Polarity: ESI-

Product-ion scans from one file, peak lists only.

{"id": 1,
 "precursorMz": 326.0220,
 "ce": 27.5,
 "ms2": {"61.988": 7,"184.010": 100,"185.012": 7}}

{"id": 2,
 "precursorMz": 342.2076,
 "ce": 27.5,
 "ms2": {"59.014": 40,"61.988": 28,"69.066": 35,"69.070": 100,"92.929": 25,"119.947": 28,"240.907": 21,"290.172": 24}}

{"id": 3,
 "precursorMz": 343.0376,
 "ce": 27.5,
 "ms2": {"59.014": 98,"157.036": 7,"159.015": 4,"201.026": 100,"202.027": 8}}

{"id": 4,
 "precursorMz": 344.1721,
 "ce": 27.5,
 "ms2": {"56.821": 34,"61.988": 32,"69.713": 100,"198.143": 39,"247.579": 36}}

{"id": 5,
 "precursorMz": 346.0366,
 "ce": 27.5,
 "ms2": {"59.014": 100,"60.017": 11,"61.988": 96,"201.025": 13,"202.027": 43,"203.023": 52,"204.000": 40,"204.027": 16}}

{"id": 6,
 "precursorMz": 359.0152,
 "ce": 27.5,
 "ms2": {"59.014": 100,"72.993": 5,"133.030": 6,"135.045": 9,"161.025": 25,"174.993": 26,"179.035": 4,"197.046": 12,"201.026": 25,"217.003": 100}}

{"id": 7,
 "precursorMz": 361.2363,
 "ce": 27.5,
 "ms2": {"59.014": 21,"279.233": 100,"280.237": 11,"361.236": 15}}

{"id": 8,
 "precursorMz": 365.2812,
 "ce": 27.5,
 "ms2": {"70.916": 100,"100.994": 43,"173.177": 50,"232.829": 66}}

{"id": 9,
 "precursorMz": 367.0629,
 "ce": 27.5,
 "ms2": {"135.046": 7,"161.041": 8,"279.084": 89,"280.087": 8,"323.074": 38,"367.064": 100}}

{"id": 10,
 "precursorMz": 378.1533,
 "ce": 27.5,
 "ms2": {"61.988": 100,"71.014": 7,"101.981": 7,"192.116": 6,"220.147": 41,"221.155": 66,"222.158": 7,"236.106": 53,"237.109": 6,"275.166": 8,"293.176": 15,"305.125": 4,"360.143": 4,"378.154": 45}}

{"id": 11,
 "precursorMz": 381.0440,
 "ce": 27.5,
 "ms2": {"99.926": 13,"100.934": 10,"115.921": 14,"116.929": 100,"117.929": 6,"217.004": 5,"251.108": 9,"279.103": 15,"351.034": 5,"362.026": 7,"363.033": 17}}

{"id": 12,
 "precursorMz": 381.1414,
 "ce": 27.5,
 "ms2": {"61.988": 4,"74.991": 25,"91.022": 44,"93.001": 17,"135.045": 14,"159.085": 100,"160.086": 6,"161.064": 10,"179.036": 10,"201.017": 5,"219.028": 8}}
